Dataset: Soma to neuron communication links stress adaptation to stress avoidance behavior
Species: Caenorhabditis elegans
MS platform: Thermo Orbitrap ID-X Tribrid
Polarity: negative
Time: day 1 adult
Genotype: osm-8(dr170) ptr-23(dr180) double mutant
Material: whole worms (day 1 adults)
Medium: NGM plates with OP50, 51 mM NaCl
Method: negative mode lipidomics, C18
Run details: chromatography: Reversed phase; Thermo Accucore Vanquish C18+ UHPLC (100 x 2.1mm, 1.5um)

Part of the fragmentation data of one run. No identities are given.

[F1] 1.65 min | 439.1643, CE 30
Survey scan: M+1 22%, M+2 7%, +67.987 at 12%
361.1328 [999], 421.1019 [173], 328.9529 [47], 153.1895 [45]

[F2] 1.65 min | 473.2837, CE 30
473.2828 [999], 59.0138 [612], 87.0085 [72], 64.0734 [53], 143.0704 [47]

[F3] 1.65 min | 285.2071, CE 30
285.2048 [999], 59.0138 [436], 61.6155 [245], 56.8573 [228], 69.4825 [223], 75.6426 [200], 53.0059 [197], 165.2525 [194]

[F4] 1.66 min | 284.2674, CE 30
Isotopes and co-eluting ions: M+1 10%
284.2664 [999], 267.1679 [122], 180.2690 [114], 59.0140 [106], 136.7833 [102], 102.1732 [97], 69.2053 [97], 85.4735 [96]

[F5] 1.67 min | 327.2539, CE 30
327.2571 [999], 59.0139 [778], 78.9743 [192], 73.0296 [188]

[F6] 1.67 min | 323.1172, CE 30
150.9888 [999], 59.0140 [235], 190.9956 [121], 54.0657 [114]

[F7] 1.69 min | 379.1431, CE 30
361.1310 [999], 96.4079 [135], 137.4520 [126], 53.1160 [125], 157.3844 [124]

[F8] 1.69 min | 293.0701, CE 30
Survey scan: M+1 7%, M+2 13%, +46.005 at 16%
293.0701 [999], 59.0139 [189], 233.1034 [105], 183.8824 [72], 143.0211 [71], 70.0051 [69]

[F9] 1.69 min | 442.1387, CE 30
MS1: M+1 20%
426.0783 [999], 61.9881 [716], 239.2020 [164], 226.0790 [163], 92.9531 [139]

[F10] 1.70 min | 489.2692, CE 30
59.0138 [999], 489.2695 [935], 112.9858 [536], 87.0091 [512], 97.0663 [504], 143.0716 [462], 61.9883 [458], 145.0512 [409], 403.6728 [384], 72.0116 [376], 241.1118 [336]

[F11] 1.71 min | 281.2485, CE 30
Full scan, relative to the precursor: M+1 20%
281.2486 [999], 151.1508 [16]

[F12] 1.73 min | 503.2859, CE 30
59.0140 [999], 131.7902 [412], 62.7097 [388], 392.6765 [386], 68.6729 [384], 78.9660 [378], 158.6138 [376], 146.6215 [361], 91.4387 [339], 100.3864 [333]

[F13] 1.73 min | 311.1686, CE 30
311.1700 [999], 254.7686 [159], 59.0139 [138], 88.0254 [135], 97.0448 [131]

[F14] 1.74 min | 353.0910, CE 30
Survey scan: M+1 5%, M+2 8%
59.0138 [999], 293.0706 [288], 100.0832 [77]

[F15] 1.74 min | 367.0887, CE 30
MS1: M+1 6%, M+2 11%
367.0890 [999], 351.0571 [103], 112.1255 [58], 346.3867 [57]

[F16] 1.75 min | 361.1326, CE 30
59.0139 [999], 185.7467 [195], 357.7668 [189], 213.4471 [186], 250.4680 [169], 51.7992 [167]

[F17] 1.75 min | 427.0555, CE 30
427.0551 [999], 59.0139 [322], 367.0865 [203], 419.2422 [141], 259.0660 [133], 368.3025 [123]

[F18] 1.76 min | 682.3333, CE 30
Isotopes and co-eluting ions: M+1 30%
141.0168 [999], 301.1729 [81], 295.8558 [67], 615.0754 [65]

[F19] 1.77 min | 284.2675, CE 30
284.2678 [999], 59.0139 [114], 121.1024 [96]

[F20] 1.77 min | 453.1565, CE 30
453.1576 [999], 421.1012 [186], 288.0652 [144], 55.9786 [141]

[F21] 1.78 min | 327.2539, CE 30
327.2562 [999], 59.0139 [641], 309.2461 [190], 72.0236 [185], 310.8745 [182], 151.9275 [176]

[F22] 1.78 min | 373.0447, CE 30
59.0138 [999], 357.0146 [822], 87.0090 [281], 97.0651 [142]

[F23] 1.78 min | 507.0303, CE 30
284.9741 [999], 59.0139 [147], 196.0280 [116], 404.4089 [98]

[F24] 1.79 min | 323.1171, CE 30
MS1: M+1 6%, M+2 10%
150.9887 [999], 323.1185 [43]

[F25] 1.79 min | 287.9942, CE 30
59.0138 [999], 227.9743 [198], 185.9635 [89], 165.0459 [72]

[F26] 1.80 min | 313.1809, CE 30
59.0137 [999], 313.1777 [564], 91.0222 [380], 82.1117 [219]

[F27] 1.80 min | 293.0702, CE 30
59.0140 [999], 293.0721 [989], 233.1045 [883]

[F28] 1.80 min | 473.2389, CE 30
59.0137 [999], 318.9028 [177], 140.9615 [159]

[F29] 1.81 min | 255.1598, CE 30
255.1619 [999], 173.0443 [875]

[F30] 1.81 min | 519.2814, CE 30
113.0607 [999], 61.9881 [737], 399.8695 [663], 217.0734 [657], 202.8314 [651]

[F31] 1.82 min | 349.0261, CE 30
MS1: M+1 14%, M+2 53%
349.0265 [999], 59.0140 [249], 76.5747 [120], 107.2345 [105], 90.8433 [100], 78.3861 [99], 126.4521 [98], 120.3506 [91]

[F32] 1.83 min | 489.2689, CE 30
59.0139 [999], 283.1139 [708], 143.0716 [468], 87.0088 [457], 97.0664 [452], 105.1411 [351]

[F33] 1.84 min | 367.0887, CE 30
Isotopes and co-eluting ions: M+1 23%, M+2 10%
367.0891 [999], 57.0787 [70], 346.9061 [69], 188.8318 [68]

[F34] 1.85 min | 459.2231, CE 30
59.0139 [999], 459.2281 [518], 367.0930 [490], 106.0401 [334]

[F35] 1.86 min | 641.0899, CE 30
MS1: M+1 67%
94.9971 [999], 193.4256 [562], 387.5927 [555], 543.0554 [522], 171.4803 [473]

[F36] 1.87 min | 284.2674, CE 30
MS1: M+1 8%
284.2668 [999], 62.3895 [122], 55.1587 [109], 115.1143 [107], 249.7043 [88], 127.7349 [88]

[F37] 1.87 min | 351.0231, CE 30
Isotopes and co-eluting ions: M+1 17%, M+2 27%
351.0232 [999], 269.2106 [92], 109.9627 [72], 129.8422 [67]

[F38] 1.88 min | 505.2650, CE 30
59.0139 [999], 87.0092 [450], 306.7862 [370], 494.9139 [351], 310.7798 [350], 82.0169 [343], 138.9071 [338]

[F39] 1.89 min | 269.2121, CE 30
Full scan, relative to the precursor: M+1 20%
269.2126 [999], 138.8926 [22]

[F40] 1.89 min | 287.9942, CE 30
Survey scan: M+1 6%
59.0138 [999], 203.9737 [93], 227.9747 [72]

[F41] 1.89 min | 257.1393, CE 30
257.1411 [999], 153.0926 [498], 87.0089 [434], 137.0610 [411], 59.0138 [327], 57.0349 [323], 242.9556 [289], 75.1023 [230]

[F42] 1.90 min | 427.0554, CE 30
427.0573 [999], 59.0140 [372], 411.0267 [152], 55.0838 [141], 383.3325 [124], 73.0298 [122]

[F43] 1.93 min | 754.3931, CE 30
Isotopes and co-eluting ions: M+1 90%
109.0662 [999], 269.1502 [381], 680.3525 [381], 483.5775 [343]

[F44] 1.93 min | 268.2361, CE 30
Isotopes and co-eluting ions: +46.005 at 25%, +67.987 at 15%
268.2378 [999], 162.6100 [180], 51.7066 [172], 106.7830 [171]

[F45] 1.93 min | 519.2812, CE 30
59.0139 [999], 87.0088 [433], 231.9404 [422], 241.0609 [413], 320.3161 [413], 84.9174 [374], 339.9182 [374]

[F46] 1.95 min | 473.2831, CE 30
473.2820 [999], 59.0138 [213], 277.2170 [136], 403.6552 [38], 76.8870 [30]

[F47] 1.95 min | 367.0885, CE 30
367.0891 [999], 351.0572 [162], 323.2948 [109], 81.8699 [103], 85.9576 [103], 256.7220 [98]

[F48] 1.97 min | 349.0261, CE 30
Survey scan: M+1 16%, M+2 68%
349.0262 [999], 59.0139 [102], 167.1179 [43], 279.2772 [33], 110.9371 [31]

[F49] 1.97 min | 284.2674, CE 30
284.2672 [999], 87.0091 [132], 59.0137 [115], 169.8972 [100], 81.0424 [92]

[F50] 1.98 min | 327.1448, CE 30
327.1463 [999], 167.1854 [630]

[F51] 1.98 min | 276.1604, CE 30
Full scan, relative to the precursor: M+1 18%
276.1600 [999], 55.5066 [193], 68.1531 [187], 73.3421 [185], 156.1238 [185], 129.0530 [175], 51.5179 [155]

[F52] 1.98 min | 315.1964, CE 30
59.0137 [999], 315.1945 [514], 87.0085 [288], 241.0782 [120]

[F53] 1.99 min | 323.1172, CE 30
150.9891 [999], 200.9547 [258], 265.9452 [225], 73.0701 [211]

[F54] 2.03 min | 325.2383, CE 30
325.2407 [999], 148.9138 [304], 57.0348 [276]

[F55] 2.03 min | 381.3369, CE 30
381.3403 [999], 217.0037 [502], 345.6675 [176], 136.1214 [159], 181.9717 [154], 110.0434 [151]

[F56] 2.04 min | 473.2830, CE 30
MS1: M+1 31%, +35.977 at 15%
473.2824 [999], 59.0138 [137], 277.2174 [80], 87.0086 [52]

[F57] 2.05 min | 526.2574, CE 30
227.2015 [999], 452.2805 [504], 301.2194 [185], 224.0710 [164], 61.9883 [122], 59.0137 [93], 108.0384 [78], 332.2691 [72]

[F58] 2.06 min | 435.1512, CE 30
435.1502 [999], 59.0140 [292], 61.9883 [123], 146.9872 [109], 277.1751 [103], 348.2524 [100], 155.1266 [98], 180.0080 [90]

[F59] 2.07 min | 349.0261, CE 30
59.0139 [999], 349.0261 [926], 151.9572 [555], 343.2882 [454]

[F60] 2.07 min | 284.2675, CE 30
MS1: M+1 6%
284.2672 [999], 59.0140 [307], 87.0086 [127]

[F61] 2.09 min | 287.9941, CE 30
59.0138 [999], 227.9731 [132], 104.0740 [55], 61.0552 [53]

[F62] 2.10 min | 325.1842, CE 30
325.1856 [999], 59.0138 [114], 222.2730 [93], 306.1807 [82], 130.9093 [82]

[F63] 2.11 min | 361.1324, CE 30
361.1328 [999], 59.0137 [361], 57.0346 [111], 136.4221 [80], 60.1021 [79], 79.4664 [66]
